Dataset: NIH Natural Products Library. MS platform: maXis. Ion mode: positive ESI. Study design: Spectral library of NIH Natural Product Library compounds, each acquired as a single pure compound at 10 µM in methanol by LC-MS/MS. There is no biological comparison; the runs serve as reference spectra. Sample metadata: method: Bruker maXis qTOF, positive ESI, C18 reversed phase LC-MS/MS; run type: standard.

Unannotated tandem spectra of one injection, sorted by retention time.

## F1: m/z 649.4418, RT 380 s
97.0985[6]; 224.0725[7]; 251.1739[7]; 301.1451[7]; 323.2295[7]; 354.8926[6]; 482.2797[6]; 502.1580[6]; 647.1324[7]; 649.4473[100]

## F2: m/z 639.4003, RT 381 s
171.0695[25]; 200.0265[26]; 249.8477[28]; 301.1389[36]; 324.6588[25]; 347.1552[23]; 371.1694[45]; 373.1758[24]; 426.0429[23]; 639.4073[100]

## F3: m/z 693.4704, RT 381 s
307.1011[88]; 309.9292[84]; 315.1780[88]; 355.1064[92]; 373.1604[75]; 438.1897[94]; 464.2555[100]; 480.1060[86]; 512.7343[75]; 537.4010[86]

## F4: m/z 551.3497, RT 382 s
186.0856[8]; 199.0903[7]; 200.1139[11]; 215.0990[8]; 421.4747[8]; 427.2064[7]; 439.3238[7]; 448.2459[9]; 465.2324[8]; 551.3566[100]

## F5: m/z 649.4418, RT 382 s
158.9404[20]; 224.0249[19]; 419.1652[20]; 437.3861[18]; 493.2026[19]; 506.0280[23]; 506.9910[17]; 537.3919[21]; 603.9706[22]; 649.4433[100]

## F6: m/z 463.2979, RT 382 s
111.0396[14]; 142.9442[11]; 173.0720[10]; 212.7635[12]; 330.2377[11]; 397.1206[14]; 406.2271[11]; 419.1761[17]; 450.8454[11]; 463.3045[100]

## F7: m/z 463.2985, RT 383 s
111.0459[85]; 121.8769[100]; 127.0413[74]; 134.0724[75]; 155.1592[89]; 255.8386[75]; 305.9547[82]; 313.6934[74]; 337.1620[77]; 391.2172[84]

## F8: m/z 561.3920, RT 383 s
168.9985[11]; 205.0486[10]; 292.8925[10]; 373.1643[9]; 394.2148[10]; 412.8366[12]; 421.0744[10]; 430.2519[12]; 558.4582[9]; 561.3986[100]

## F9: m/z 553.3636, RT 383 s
124.8812[34]; 186.9445[29]; 225.1553[33]; 268.3037[33]; 285.2786[26]; 303.1448[31]; 313.1732[33]; 319.9781[39]; 371.1641[31]; 551.3544[100]

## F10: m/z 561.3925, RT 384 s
199.0902[11]; 226.9447[15]; 280.1550[12]; 334.1589[10]; 373.1872[13]; 389.1686[13]; 393.2312[10]; 402.6606[14]; 425.2667[11]; 561.3945[100]

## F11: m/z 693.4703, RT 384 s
162.1227[9]; 265.9679[9]; 306.2018[10]; 312.8583[10]; 371.1635[43]; 402.4250[12]; 472.1233[10]; 585.0160[11]; 648.3733[11]; 693.4737[100]

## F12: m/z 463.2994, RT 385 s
127.0390[40]; 158.1283[44]; 258.9769[37]; 283.1746[46]; 293.0354[43]; 302.0298[50]; 370.3819[51]; 418.1428[44]; 419.1769[69]; 463.3001[100]

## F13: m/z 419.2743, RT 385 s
112.0464[23]; 146.9818[21]; 173.0876[23]; 189.1032[11]; 251.2684[24]; 293.1391[54]; 316.8702[18]; 358.1432[12]; 411.2244[17]; 419.2744[100]

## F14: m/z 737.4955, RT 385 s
199.1405[22]; 226.9477[15]; 270.9770[15]; 371.0985[23]; 371.1587[48]; 415.2542[19]; 468.0799[15]; 473.2960[16]; 509.2294[15]; 737.4927[100]

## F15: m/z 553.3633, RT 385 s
107.9649[35]; 149.9989[32]; 185.0823[35]; 215.0864[34]; 240.8786[34]; 258.9453[38]; 263.1999[30]; 365.1414[32]; 418.8757[34]; 551.3549[100]

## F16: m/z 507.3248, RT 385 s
155.0599[24]; 171.0564[26]; 354.8737[22]; 371.1557[22]; 421.1395[23]; 428.3464[28]; 462.1436[24]; 471.7472[30]; 505.3275[27]; 507.3305[100]

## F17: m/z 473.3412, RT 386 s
144.0767[18]; 158.9604[19]; 262.0969[13]; 300.9138[16]; 307.1046[15]; 345.1186[15]; 421.2827[19]; 423.1680[17]; 425.1848[17]; 473.3461[100]

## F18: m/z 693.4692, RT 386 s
226.9568[17]; 249.0807[17]; 306.9337[16]; 343.1138[15]; 344.8525[17]; 371.1677[15]; 410.1356[16]; 421.2296[15]; 566.7052[16]; 693.4762[100]

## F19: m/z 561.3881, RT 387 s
199.0987[26]; 227.1277[26]; 267.1183[32]; 283.0642[25]; 304.1610[28]; 518.3244[28]; 519.3535[34]; 535.7506[26]; 552.8517[28]; 561.3958[100]

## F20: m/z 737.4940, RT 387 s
158.9655[75]; 184.8875[90]; 226.9511[75]; 288.1600[97]; 301.1140[85]; 329.2546[80]; 372.1653[79]; 390.1196[84]; 416.8904[100]; 605.8209[95]

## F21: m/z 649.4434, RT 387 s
167.9395[8]; 310.0172[7]; 343.2100[8]; 389.8409[10]; 472.4657[7]; 473.4824[9]; 552.2347[8]; 583.7610[10]; 632.1532[8]; 649.4471[100]

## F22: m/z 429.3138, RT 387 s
265.0926[66]; 273.1670[92]; 295.1246[64]; 311.2934[100]; 312.3017[85]; 318.9218[63]; 339.2064[64]; 348.9601[85]; 371.1680[69]; 389.2870[83]

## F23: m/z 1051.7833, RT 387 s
269.9561[5]; 301.1523[6]; 375.6679[5]; 381.1657[5]; 452.3261[5]; 537.0280[5]; 537.3946[100]; 538.3917[33]; 539.3961[18]; 563.0869[5]

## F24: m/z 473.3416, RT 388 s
163.1127[27]; 233.0208[29]; 241.0797[34]; 276.0364[27]; 311.3022[27]; 349.1721[32]; 351.1460[25]; 384.1792[22]; 404.1962[24]; 473.3447[100]

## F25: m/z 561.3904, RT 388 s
133.0810[9]; 228.9342[9]; 294.0759[9]; 297.3650[11]; 319.2169[11]; 394.8436[9]; 410.1279[9]; 474.3754[9]; 542.6465[9]; 561.3972[100]

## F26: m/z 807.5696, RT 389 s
156.9493[26]; 167.0121[25]; 224.9075[27]; 255.2150[30]; 297.2377[27]; 323.1544[27]; 371.1629[29]; 537.3949[100]; 538.4051[47]; 539.4193[39]

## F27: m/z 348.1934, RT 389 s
147.9172[36]; 212.1166[38]; 224.0755[37]; 227.1937[42]; 250.1152[36]; 252.1338[38]; 264.1048[100]; 265.1120[38]; 266.1186[35]; 268.1253[37]

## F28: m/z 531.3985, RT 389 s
115.0303[70]; 140.1453[100]; 222.9923[98]; 244.1268[96]; 297.2823[70]; 346.0325[70]; 368.8133[92]; 369.7848[70]; 371.1715[72]; 466.1573[72]

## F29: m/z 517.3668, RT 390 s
115.0239[9]; 143.0197[8]; 192.9487[4]; 198.9132[5]; 367.9571[5]; 395.2898[4]; 436.9445[4]; 479.5252[5]; 494.4890[5]; 517.3707[100]

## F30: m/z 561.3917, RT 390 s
167.1096[13]; 173.0771[12]; 198.0076[13]; 207.9168[11]; 217.0992[12]; 306.2085[17]; 354.4350[15]; 355.1248[11]; 503.1794[10]; 561.3972[100]

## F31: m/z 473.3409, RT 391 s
144.0767[5]; 191.1505[4]; 233.1512[5]; 303.1378[5]; 330.3715[5]; 359.0667[5]; 380.6642[5]; 423.1803[5]; 434.4357[4]; 473.3457[100]

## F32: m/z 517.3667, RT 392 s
115.0187[7]; 133.0353[8]; 134.8247[7]; 143.0172[28]; 226.9538[9]; 268.0951[7]; 283.1211[7]; 390.2532[8]; 470.4773[8]; 517.3691[100]

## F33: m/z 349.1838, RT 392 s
184.0738[26]; 210.0866[13]; 216.0713[13]; 223.1112[14]; 226.0808[27]; 240.1009[22]; 252.1003[17]; 264.1031[100]; 265.1079[35]; 280.1352[13]

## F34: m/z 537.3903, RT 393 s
185.0663[8]; 201.0979[10]; 212.8654[10]; 245.1450[9]; 286.3152[8]; 319.9890[8]; 369.2186[8]; 498.5792[8]; 535.3217[8]; 537.3975[100]

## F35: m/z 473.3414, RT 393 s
142.0676[10]; 242.8475[9]; 263.1680[10]; 287.7010[11]; 296.1239[11]; 311.2063[12]; 347.1630[11]; 352.0230[10]; 471.3342[10]; 473.3432[100]

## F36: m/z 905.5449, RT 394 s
349.0964[36]; 391.1539[100]; 392.1077[44]; 392.1709[65]; 404.1362[36]; 444.7851[41]; 504.4045[39]; 538.3974[73]; 539.3964[51]; 540.9278[37]

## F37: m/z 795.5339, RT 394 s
205.1200[14]; 232.0677[15]; 278.9108[14]; 326.8325[11]; 348.2393[12]; 537.3875[19]; 538.3957[18]; 552.7025[11]; 576.2452[15]; 795.5354[100]

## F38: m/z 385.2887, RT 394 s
125.0972[100]; 133.0902[58]; 154.1639[60]; 175.8535[45]; 259.8497[83]; 269.2567[58]; 270.8758[65]; 277.0923[57]; 300.1722[65]; 376.2082[53]

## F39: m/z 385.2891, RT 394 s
113.8466[9]; 153.0542[10]; 175.9961[10]; 247.0246[10]; 250.2854[7]; 331.2478[8]; 341.2291[9]; 341.4130[9]; 369.1954[7]; 385.2927[100]

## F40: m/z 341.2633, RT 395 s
113.0579[20]; 144.9645[32]; 190.1257[20]; 197.0932[31]; 292.8382[14]; 293.2811[9]; 294.1987[20]; 341.2664[100]

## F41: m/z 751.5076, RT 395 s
240.9623[44]; 277.9776[45]; 344.2654[43]; 404.1162[39]; 553.5450[38]; 709.3857[100]; 710.3902[81]; 711.3497[50]; 715.8826[39]; 746.2372[41]

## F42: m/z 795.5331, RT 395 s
182.0865[50]; 315.0345[47]; 346.1772[45]; 352.8712[47]; 375.8608[42]; 386.2887[43]; 448.4275[50]; 451.2854[46]; 537.4339[43]; 795.5430[100]

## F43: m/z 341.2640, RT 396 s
123.0840[28]; 125.0036[43]; 199.0651[52]; 200.8495[22]; 213.7547[34]; 216.9823[20]; 244.2264[38]; 249.7283[26]; 264.1010[39]; 341.2618[100]

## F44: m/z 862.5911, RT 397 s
143.0180[26]; 226.0880[39]; 254.1172[34]; 264.1006[78]; 266.1195[97]; 278.1126[34]; 292.1307[32]; 306.1486[25]; 348.1962[100]; 349.1986[24]

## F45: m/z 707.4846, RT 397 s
132.0955[11]; 146.9917[9]; 158.9706[9]; 199.1045[11]; 226.9523[11]; 321.1613[9]; 487.9351[14]; 511.8068[9]; 537.4292[9]; 707.4891[100]

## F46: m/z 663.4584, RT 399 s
149.1252[5]; 264.1083[5]; 309.2046[5]; 330.8820[5]; 337.1639[5]; 366.7904[5]; 431.6693[6]; 546.0175[6]; 631.8378[5]; 663.4662[100]

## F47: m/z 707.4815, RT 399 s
110.1083[100]; 261.1152[71]; 318.9074[86]; 337.1602[86]; 340.1820[82]; 357.1461[88]; 422.8203[84]; 450.9386[82]; 589.1929[94]; 704.4578[75]

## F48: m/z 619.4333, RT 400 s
168.9312[4]; 206.8536[4]; 216.9850[4]; 240.9867[5]; 242.9527[7]; 353.8509[4]; 409.1566[4]; 545.3568[5]; 579.3369[5]; 619.4399[100]

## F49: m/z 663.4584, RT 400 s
177.0271[21]; 224.7433[23]; 250.9468[15]; 389.1883[18]; 422.2594[23]; 424.7374[17]; 537.4147[17]; 549.0861[17]; 655.7986[17]; 663.4638[100]

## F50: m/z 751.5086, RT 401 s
243.9433[72]; 315.1931[71]; 333.0683[59]; 453.8379[62]; 586.7696[67]; 693.3603[64]; 695.3496[92]; 709.3685[100]; 710.3934[91]; 711.3780[72]

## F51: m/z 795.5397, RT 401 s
155.0624[47]; 283.0875[50]; 383.1144[41]; 391.1973[50]; 537.3941[100]; 538.4033[78]; 538.5457[41]; 694.7761[48]; 778.1257[54]; 795.5471[91]

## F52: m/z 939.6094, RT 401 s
132.9867[15]; 158.9682[15]; 357.4241[17]; 365.1910[25]; 424.1469[17]; 425.2157[100]; 426.2178[19]; 478.3713[18]; 537.3984[42]; 538.3992[30]

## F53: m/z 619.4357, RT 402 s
139.0777[79]; 168.9364[66]; 240.9593[84]; 261.9165[69]; 313.1683[63]; 409.1417[84]; 411.1679[93]; 538.4109[81]; 577.3360[100]; 579.3359[70]

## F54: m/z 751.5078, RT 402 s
387.2121[60]; 411.8141[52]; 537.3962[75]; 538.4075[66]; 693.3672[54]; 694.3447[73]; 709.3762[100]; 711.3820[70]; 712.3991[57]; 751.5067[76]

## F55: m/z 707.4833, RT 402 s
131.9971[11]; 173.0747[10]; 226.9448[12]; 258.8494[8]; 371.1716[9]; 547.7720[13]; 564.7029[9]; 665.7806[9]; 705.3664[9]; 707.4937[100]

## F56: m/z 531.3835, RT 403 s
104.9999[5]; 115.0241[3]; 141.8493[3]; 143.0105[4]; 174.9941[4]; 223.0460[4]; 296.3362[3]; 326.7100[3]; 501.5609[4]; 531.3870[100]

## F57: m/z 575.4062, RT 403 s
147.9996[10]; 238.9367[10]; 240.9653[8]; 262.9419[8]; 284.1470[7]; 344.7011[8]; 388.1253[8]; 393.2079[13]; 486.3974[7]; 575.4118[100]

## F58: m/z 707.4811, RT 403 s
293.8574[14]; 373.1337[12]; 435.9805[14]; 531.8102[13]; 539.4057[16]; 550.1411[16]; 580.9703[13]; 666.4744[16]; 695.3539[13]; 707.4909[100]

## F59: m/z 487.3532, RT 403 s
112.0739[61]; 235.1309[63]; 286.9654[63]; 307.1920[68]; 327.1671[81]; 349.0269[66]; 384.1400[56]; 401.1687[61]; 403.2083[59]; 410.2689[100]

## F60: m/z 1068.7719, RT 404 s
225.1315[39]; 240.9190[33]; 313.1823[100]; 371.2523[40]; 414.8410[31]; 551.4116[31]; 551.9258[32]; 552.9877[34]; 553.3672[91]; 554.3858[50]

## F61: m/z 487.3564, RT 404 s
179.1654[5]; 224.8836[5]; 255.1546[7]; 271.1344[5]; 293.0764[6]; 305.1598[6]; 345.0854[6]; 360.0291[4]; 413.1602[5]; 487.3610[100]

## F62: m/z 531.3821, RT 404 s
158.9604[9]; 261.1408[9]; 357.1610[9]; 360.1538[9]; 362.2418[8]; 371.1639[10]; 482.2886[11]; 483.9685[9]; 523.0522[11]; 531.3883[100]

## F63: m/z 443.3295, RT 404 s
154.0653[13]; 211.8443[16]; 261.1311[12]; 289.1711[17]; 311.2939[13]; 316.1870[12]; 387.1338[15]; 391.2132[18]; 441.3034[13]; 443.3349[100]

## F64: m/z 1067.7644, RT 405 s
313.1717[28]; 314.1977[24]; 336.0063[25]; 489.1445[30]; 537.3934[31]; 538.4127[48]; 553.3714[100]; 554.3828[40]; 685.8658[31]; 1064.5532[28]

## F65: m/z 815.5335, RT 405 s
163.1152[21]; 226.9524[24]; 299.1866[20]; 371.1601[20]; 385.1782[21]; 406.7649[22]; 485.7654[21]; 537.3975[100]; 538.4092[65]; 665.3493[22]

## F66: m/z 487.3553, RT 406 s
133.9870[13]; 190.9744[10]; 236.9960[12]; 277.0123[13]; 280.9450[10]; 365.1604[9]; 383.1533[10]; 421.2579[12]; 456.3556[11]; 487.3578[100]

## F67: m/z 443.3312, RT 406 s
133.1061[6]; 185.0904[7]; 195.1696[8]; 292.8616[7]; 311.2936[10]; 390.3631[8]; 419.2220[7]; 437.1985[6]; 440.3545[8]; 443.3333[100]

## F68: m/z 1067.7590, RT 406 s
177.0615[33]; 226.9476[54]; 313.1773[33]; 365.1832[42]; 371.1674[34]; 537.3945[76]; 538.3286[33]; 553.3730[100]; 554.3890[56]; 555.3672[58]

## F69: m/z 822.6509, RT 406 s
175.9562[29]; 222.8882[28]; 305.1787[38]; 311.2515[41]; 345.1776[38]; 385.1690[28]; 537.3941[100]; 538.3859[62]; 539.3912[29]; 597.4239[29]

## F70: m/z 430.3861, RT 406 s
106.9380[50]; 118.9806[55]; 119.0306[39]; 147.1194[29]; 162.1277[23]; 228.1936[32]; 311.3008[100]; 312.2976[34]; 326.9147[15]; 336.9260[39]

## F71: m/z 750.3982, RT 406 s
310.8513[40]; 358.9157[28]; 375.1043[33]; 388.2472[43]; 391.8509[32]; 537.3887[31]; 538.1346[30]; 709.3724[100]; 710.3789[47]; 711.3802[39]

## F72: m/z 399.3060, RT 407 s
144.1004[15]; 184.9712[12]; 236.7417[15]; 278.1729[9]; 283.2646[19]; 284.2707[14]; 307.8477[14]; 317.1465[10]; 397.2035[10]; 399.3058[100]

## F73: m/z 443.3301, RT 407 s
175.7951[11]; 212.1280[15]; 261.1244[10]; 311.2759[14]; 343.2057[14]; 369.2373[15]; 384.9513[13]; 385.1817[13]; 393.4402[11]; 443.3357[100]

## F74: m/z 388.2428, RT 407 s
134.0976[39]; 149.0983[28]; 194.1172[32]; 212.1309[28]; 276.1183[33]; 277.1183[28]; 296.3259[100]; 385.1973[31]; 386.1941[29]; 388.2462[34]

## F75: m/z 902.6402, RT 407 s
121.1002[16]; 176.1102[18]; 194.1199[22]; 216.1004[19]; 273.1632[16]; 388.2433[100]; 389.2540[27]; 537.3987[46]; 538.3906[31]; 547.0682[20]

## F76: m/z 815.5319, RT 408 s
281.0116[11]; 301.1656[12]; 346.9621[12]; 385.1808[12]; 399.1893[13]; 409.1483[11]; 537.3949[100]; 538.4009[59]; 539.3807[21]; 597.1805[11]

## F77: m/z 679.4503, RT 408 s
250.9561[38]; 259.0317[37]; 379.1044[46]; 385.1934[39]; 388.2460[47]; 408.1746[38]; 648.1956[39]; 677.4416[56]; 677.4805[39]; 679.4548[100]

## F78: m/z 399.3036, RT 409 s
204.9944[27]; 243.7817[15]; 273.1141[30]; 295.3466[12]; 311.2973[28]; 312.2532[19]; 317.0617[12]; 339.8368[15]; 396.4619[20]; 399.3075[100]

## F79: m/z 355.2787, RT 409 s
171.0018[27]; 244.1175[21]; 294.2667[24]; 326.3574[18]; 342.1559[6]; 355.2787[100]

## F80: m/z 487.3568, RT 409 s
139.9993[8]; 158.0608[6]; 219.0717[6]; 285.8604[7]; 293.3422[6]; 327.1632[6]; 378.9188[7]; 383.1574[8]; 407.8734[6]; 487.3593[100]

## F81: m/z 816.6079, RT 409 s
133.9755[14]; 156.9867[18]; 305.2588[17]; 483.8589[19]; 537.3984[100]; 538.3989[14]; 539.3950[16]; 705.7205[18]; 749.3659[15]; 814.4951[14]

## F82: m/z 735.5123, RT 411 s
129.9881[33]; 139.0424[38]; 147.0808[29]; 158.9704[30]; 187.0506[31]; 386.1865[37]; 495.2288[37]; 538.3979[42]; 724.6577[30]; 735.5187[100]

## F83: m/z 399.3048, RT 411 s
142.9488[19]; 265.8185[20]; 266.1431[17]; 283.2655[15]; 285.8097[18]; 301.0965[15]; 312.2836[17]; 317.3096[15]; 358.7158[20]; 399.3079[100]

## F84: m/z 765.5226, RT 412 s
128.9393[26]; 184.8819[26]; 249.1651[27]; 271.9311[23]; 409.8451[23]; 537.3975[49]; 580.8735[24]; 704.1082[23]; 738.6490[24]; 765.5281[100]

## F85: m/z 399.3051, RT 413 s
107.0781[10]; 149.0232[11]; 167.1460[11]; 201.0526[9]; 242.9219[11]; 273.1012[10]; 283.2740[14]; 296.2985[13]; 311.3186[13]; 399.3107[100]

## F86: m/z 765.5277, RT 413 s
143.0180[27]; 195.0503[25]; 259.0193[21]; 428.8207[23]; 455.9226[21]; 537.3910[29]; 538.4095[23]; 573.9588[21]; 592.7438[22]; 765.5356[100]

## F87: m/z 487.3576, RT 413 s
156.9444[26]; 175.0810[27]; 176.0911[25]; 217.1084[25]; 236.0260[25]; 273.0124[28]; 335.7146[25]; 383.1655[25]; 478.7767[25]; 487.3612[100]

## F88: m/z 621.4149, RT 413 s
149.0256[41]; 220.9819[46]; 412.1618[51]; 433.1261[41]; 533.9282[48]; 577.3253[48]; 578.3303[68]; 579.3413[65]; 619.4320[42]; 621.4179[100]

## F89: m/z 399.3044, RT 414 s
136.0223[9]; 175.0179[9]; 204.2487[2]; 267.9423[4]; 283.2744[19]; 291.7359[11]; 297.0941[3]; 309.2854[18]; 329.1034[24]; 399.3035[100]

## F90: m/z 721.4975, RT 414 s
135.0792[88]; 158.9682[74]; 165.0862[100]; 225.1407[86]; 239.0692[78]; 283.9862[70]; 545.0696[86]; 694.7931[90]; 716.9324[86]; 719.4035[94]

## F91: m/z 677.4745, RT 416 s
302.8885[9]; 455.1537[9]; 456.2286[11]; 469.1531[9]; 494.7244[9]; 537.3997[20]; 537.6874[10]; 538.4022[12]; 573.7489[9]; 677.4803[100]

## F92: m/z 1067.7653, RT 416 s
183.9956[28]; 214.2410[23]; 215.9720[23]; 537.3925[71]; 538.3877[26]; 538.4038[31]; 551.4200[31]; 553.3703[100]; 554.3778[85]; 555.3776[42]

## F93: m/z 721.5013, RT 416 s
163.9093[29]; 173.1192[39]; 204.0523[30]; 208.0664[30]; 209.9684[36]; 247.2090[37]; 263.8593[33]; 372.1847[30]; 537.3984[32]; 721.5092[100]

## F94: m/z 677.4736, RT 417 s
129.9924[10]; 208.9744[10]; 243.1699[12]; 384.7563[10]; 389.9308[10]; 451.8981[12]; 499.3698[12]; 537.3982[21]; 571.6956[13]; 677.4742[100]

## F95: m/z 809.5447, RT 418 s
136.9405[87]; 158.9604[87]; 291.0083[96]; 293.1308[98]; 294.1437[85]; 294.1711[98]; 298.1545[92]; 373.2756[79]; 537.4010[100]; 685.7039[90]

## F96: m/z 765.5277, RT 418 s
117.8631[17]; 133.0831[15]; 170.1154[18]; 301.2106[14]; 354.1917[18]; 537.3885[20]; 538.4097[16]; 724.7274[14]; 731.9680[15]; 765.5357[100]

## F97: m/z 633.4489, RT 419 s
205.9356[11]; 231.9584[7]; 344.8377[7]; 370.2480[7]; 373.8606[9]; 385.2485[7]; 392.3084[10]; 537.4058[7]; 600.3077[8]; 633.4557[100]

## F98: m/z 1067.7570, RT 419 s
123.9404[19]; 132.1252[18]; 376.8683[18]; 385.1782[19]; 537.3939[54]; 539.5034[20]; 551.4312[19]; 553.3683[100]; 554.3637[53]; 573.3436[20]

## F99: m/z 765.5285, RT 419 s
162.9398[39]; 249.1687[30]; 250.1769[57]; 254.1446[32]; 261.1151[29]; 281.1221[32]; 311.2903[28]; 537.3937[100]; 538.4089[44]; 625.6293[27]

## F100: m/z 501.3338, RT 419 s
128.9485[66]; 184.8848[58]; 185.8902[74]; 222.0927[100]; 226.9448[62]; 241.8094[68]; 294.1439[89]; 369.1574[96]; 461.9471[68]; 496.0045[49]
